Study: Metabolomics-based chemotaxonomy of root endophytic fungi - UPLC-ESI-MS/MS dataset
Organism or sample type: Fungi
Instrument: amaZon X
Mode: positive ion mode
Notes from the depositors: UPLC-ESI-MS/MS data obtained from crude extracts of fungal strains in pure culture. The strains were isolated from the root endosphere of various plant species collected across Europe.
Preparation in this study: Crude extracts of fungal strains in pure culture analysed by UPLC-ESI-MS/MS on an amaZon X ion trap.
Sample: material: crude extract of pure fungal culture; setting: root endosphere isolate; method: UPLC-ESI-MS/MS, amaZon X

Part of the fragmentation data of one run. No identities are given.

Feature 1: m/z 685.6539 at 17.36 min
[666.601,10000]
[429.050,4224]
[667.640,3535]
[683.312,2744]
[429.999,1833]
[431.015,1342]
[668.611,1108]
[355.029,745]
[617.571,742]
[648.599,711]
[640.513,707]
[618.484,537]
[683.555,506]
[282.292,493]
[669.654,465]
[431.991,457]

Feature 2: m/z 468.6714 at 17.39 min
[339.151,10000]
[283.125,9355]
[451.286,8457]
[434.264,5615]
[337.157,4680]
[328.182,4634]
[355.064,4551]
[335.110,4023]
[418.266,3948]
[239.066,3623]
[425.224,3621]
[433.280,3518]
[265.119,3325]
[426.243,3132]
[327.157,3088]
[413.824,3005]
[173.112,2510]
[341.214,2466]
[433.799,2446]
[441.282,2441]
[384.176,2426]
[299.217,2404]
[300.291,2389]
[410.322,2329]
[413.231,2246]
[327.724,2234]
[412.232,2179]
[383.171,2169]

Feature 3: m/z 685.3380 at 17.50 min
[666.608,10000]
[667.592,5000]
[429.013,4214]
[648.565,1454]
[430.018,1162]
[431.013,1071]
[668.625,978]
[355.022,763]
[282.288,431]

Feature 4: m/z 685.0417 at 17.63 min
[666.637,10000]
[667.620,5327]
[429.035,2074]
[668.610,991]
[430.058,815]
[648.535,662]
[431.028,507]
[649.586,428]
[282.261,410]

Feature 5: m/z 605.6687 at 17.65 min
[587.436,10000]
[584.922,9283]
[598.254,9223]
[586.378,9176]
[563.755,8459]
[265.130,6253]
[583.802,5563]
[449.287,5311]
[563.407,4843]
[235.084,4752]
[554.647,4709]
[584.268,4685]
[580.638,4481]
[589.831,4109]
[591.895,4009]
[557.846,3865]
[588.782,3741]
[582.427,3610]
[593.612,3446]
[592.336,3314]
[565.835,3213]
[564.552,3187]
[585.933,3148]
[480.428,3145]
[293.142,3113]
[489.022,2924]
[559.304,2833]
[597.180,2721]

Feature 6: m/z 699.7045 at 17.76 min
[429.223,10000]
[682.574,7070]
[681.458,3252]
[430.297,2910]
[357.306,2844]
[600.465,1603]
[601.342,1501]
[680.591,1459]
[358.221,1058]
[697.396,1057]
[679.433,1055]
[654.291,931]
[374.925,920]
[675.669,873]
[453.129,857]
[599.346,839]
[639.548,772]
[340.122,702]
[375.192,683]
[385.310,676]
[691.210,675]
[383.178,656]
[599.620,644]
[656.368,633]
[499.805,604]
[431.711,576]
[308.084,532]
[680.111,501]

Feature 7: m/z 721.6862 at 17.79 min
[397.210,10000]
[398.274,1790]
[579.453,1310]
[680.494,817]
[702.384,761]
[703.349,734]
[399.231,593]
[410.076,489]
[711.394,447]
[719.475,440]
[601.458,417]

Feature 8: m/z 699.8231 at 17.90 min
[429.223,10000]
[682.582,8169]
[357.051,3245]
[430.289,3088]
[683.607,2649]
[357.326,2627]
[601.358,2394]
[681.560,1986]
[681.201,1772]
[600.385,1669]
[411.183,1655]
[651.668,1100]
[663.513,1039]
[602.636,983]
[677.135,944]
[664.409,895]
[194.903,873]
[682.782,851]
[683.302,820]
[676.482,767]
[627.584,765]
[654.641,702]
[442.272,685]
[679.993,667]
[675.449,643]
[680.463,642]
[375.262,624]
[677.874,604]

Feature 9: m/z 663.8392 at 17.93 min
[607.303,10000]
[551.259,6265]
[608.336,3264]
[552.268,1960]
[495.204,956]
[609.320,720]

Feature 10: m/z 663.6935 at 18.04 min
[607.278,10000]
[551.270,6045]
[608.284,4316]
[552.286,1987]
[495.199,833]
[647.349,688]
[496.261,635]
[609.248,627]

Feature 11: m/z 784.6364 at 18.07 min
[511.296,10000]
[737.517,2028]
[747.513,1967]
[512.172,1844]
[719.647,1569]
[764.392,1511]
[765.361,1476]
[755.560,1470]
[742.203,1439]
[761.412,1439]
[738.441,1221]
[504.426,1192]
[648.497,1149]
[703.366,1127]
[683.178,1117]
[259.929,1097]
[725.255,995]
[768.025,991]
[753.803,973]
[298.056,960]
[417.166,933]
[751.366,925]
[763.163,897]
[469.117,887]
[736.971,878]
[707.335,875]
[372.116,871]
[382.116,862]

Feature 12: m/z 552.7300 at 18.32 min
[361.876,10000]
[523.659,1727]
[492.261,1536]
[490.937,1484]
[362.898,1322]
[492.828,1246]
[491.320,1230]
[491.780,1150]
[473.138,1069]
[471.672,1044]
[494.097,931]
[359.852,892]
[493.209,858]
[522.646,851]
[522.991,850]
[490.375,668]
[497.062,606]
[494.815,581]
[494.586,572]
[455.253,566]
[472.120,540]
[475.021,494]
[472.766,492]
[496.308,470]
[473.843,468]
[524.028,464]
[476.260,419]

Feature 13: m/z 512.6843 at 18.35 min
[484.728,10000]
[492.208,9209]
[492.712,9201]
[487.067,8680]
[490.558,7759]
[490.885,7706]
[471.771,7490]
[487.442,7225]
[475.326,7062]
[491.224,6345]
[492.499,6170]
[492.925,6080]
[455.239,5954]
[474.046,5905]
[435.180,5774]
[505.674,5619]
[486.448,5497]
[493.689,5338]
[476.476,5143]
[494.668,5077]
[485.280,5037]
[503.861,4910]
[496.235,4768]
[495.539,4727]
[472.662,4629]
[503.495,4593]
[486.259,4421]
[488.865,4377]

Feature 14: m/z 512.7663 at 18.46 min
[485.233,10000]
[492.948,9726]
[491.374,8078]
[493.325,7627]
[485.739,7093]
[474.805,7059]
[487.107,6607]
[504.247,6590]
[486.248,6416]
[495.065,6091]
[486.708,5831]
[484.698,5653]
[493.911,5588]
[455.224,5469]
[506.197,5284]
[472.763,5267]
[466.743,5133]
[490.216,5017]
[473.352,4750]
[505.095,4716]
[504.756,4713]
[491.079,4641]
[487.299,4631]
[490.587,4425]
[492.004,4419]
[473.072,4183]
[412.744,3995]
[486.024,3789]

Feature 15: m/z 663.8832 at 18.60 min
[607.303,10000]
[551.257,5088]
[608.296,3538]
[552.238,2324]
[647.368,1642]
[495.242,1322]
[609.336,926]
[648.346,814]
[553.226,467]

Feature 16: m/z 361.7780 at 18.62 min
[289.903,10000]
[261.921,9717]
[199.990,8115]
[171.999,4497]
[287.029,3054]
[342.217,2228]
[316.849,2223]
[317.886,1942]
[290.835,1669]
[336.737,1427]
[315.825,1423]
[343.309,1412]
[334.734,1344]
[337.845,1317]
[297.866,1272]
[341.288,1135]
[309.139,1120]
[183.147,1012]
[342.681,1010]
[342.390,986]
[334.952,980]
[318.865,942]
[236.833,941]
[306.834,894]
[340.689,846]
[219.939,831]
[345.114,795]
[348.838,767]

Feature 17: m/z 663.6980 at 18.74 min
[607.312,10000]
[551.265,4375]
[608.308,3486]
[552.250,2573]
[647.341,1731]
[495.244,1211]
[553.275,966]
[609.252,847]
[648.334,795]
[496.261,610]
[652.303,440]
[569.827,435]

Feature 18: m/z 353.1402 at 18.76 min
[214.984,10000]
[284.987,7285]
[164.994,5088]
[321.034,3096]
[336.131,2345]
[334.138,2168]
[216.944,2103]
[216.047,1837]
[335.128,1486]
[285.954,960]
[287.027,869]
[332.102,577]
[308.054,541]
[311.058,536]
[212.007,530]
[292.999,502]
[344.367,430]
[253.772,424]

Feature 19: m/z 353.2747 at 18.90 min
[214.970,10000]
[284.989,6626]
[165.037,5474]
[334.091,3259]
[287.020,3120]
[320.983,2878]
[217.025,2299]
[285.975,1890]
[336.105,1880]
[335.046,1617]
[216.017,1458]
[337.986,902]
[335.732,823]
[330.765,640]
[293.114,638]
[337.105,619]
[294.921,564]
[245.169,547]
[167.065,483]
[165.989,461]
[308.043,441]
[307.168,440]
[346.897,434]
[219.924,417]

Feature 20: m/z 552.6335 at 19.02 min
[361.885,10000]
[552.638,2460]
[523.468,1788]
[362.868,1635]
[471.653,1451]
[493.219,1392]
[491.070,1195]
[476.825,1179]
[492.241,1140]
[359.862,1097]
[472.969,1038]
[523.834,1022]
[491.879,988]
[473.453,938]
[521.753,899]
[491.525,868]
[497.763,853]
[522.837,842]
[524.113,790]
[472.557,771]
[493.988,771]
[489.533,748]
[475.953,744]
[494.386,715]
[495.188,706]
[475.562,700]
[474.130,695]
[474.487,651]

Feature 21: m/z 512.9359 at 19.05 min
[505.773,10000]
[474.017,8105]
[495.366,5464]
[493.114,5415]
[491.996,4939]
[486.838,4731]
[477.795,4626]
[496.910,4507]
[493.785,4067]
[501.535,3757]
[499.306,3643]
[498.961,3547]
[485.697,3301]
[449.310,3291]
[494.335,3264]
[494.731,2847]
[492.427,2761]
[453.741,2742]
[439.459,2590]
[496.135,2588]
[400.084,2524]
[434.220,2397]
[512.941,2373]
[500.303,2324]
[498.303,2284]
[496.714,1996]
[490.388,1830]
[496.410,1776]

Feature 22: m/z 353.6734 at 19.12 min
[214.994,10000]
[285.036,8721]
[165.015,5293]
[216.960,3164]
[287.019,2527]
[286.013,1724]
[293.114,1630]
[320.956,1398]
[216.061,1057]
[323.089,781]
[200.959,537]
[335.185,503]
[217.928,459]
[334.834,423]

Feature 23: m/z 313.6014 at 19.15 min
[257.158,10000]
[297.115,3430]
[214.805,3320]
[249.304,3093]
[295.928,3000]
[123.116,2874]
[221.116,2568]
[269.147,1996]
[285.865,1805]
[290.044,1632]
[161.084,1602]
[240.116,1411]
[228.147,1304]
[210.990,1227]
[190.959,1213]
[226.176,1000]
[284.990,970]
[263.146,906]
[125.053,848]
[189.239,802]
[196.178,778]
[187.989,676]
[239.208,616]
[268.146,410]

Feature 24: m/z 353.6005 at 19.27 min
[285.010,10000]
[214.965,9414]
[165.057,7632]
[320.963,3208]
[216.963,2452]
[286.010,2194]
[286.949,1892]
[215.981,1830]
[323.005,923]
[293.266,820]
[205.022,729]
[311.147,694]
[166.001,656]
[336.993,609]
[338.334,530]
[307.117,529]
[155.061,505]
[183.074,435]
[311.897,407]

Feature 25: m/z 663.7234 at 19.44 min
[607.294,10000]
[551.243,4600]
[608.290,3843]
[552.236,1907]
[553.174,682]
[495.217,513]
[606.896,423]

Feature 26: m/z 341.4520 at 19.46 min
[267.095,10000]
[101.116,6973]
[339.335,6255]
[266.808,4653]
[323.397,3608]
[109.051,3542]
[165.115,3032]
[201.209,2896]
[137.116,2871]
[270.890,2313]
[217.209,2222]
[267.990,2181]
[328.023,2146]
[121.139,1730]
[297.894,1479]
[298.768,538]
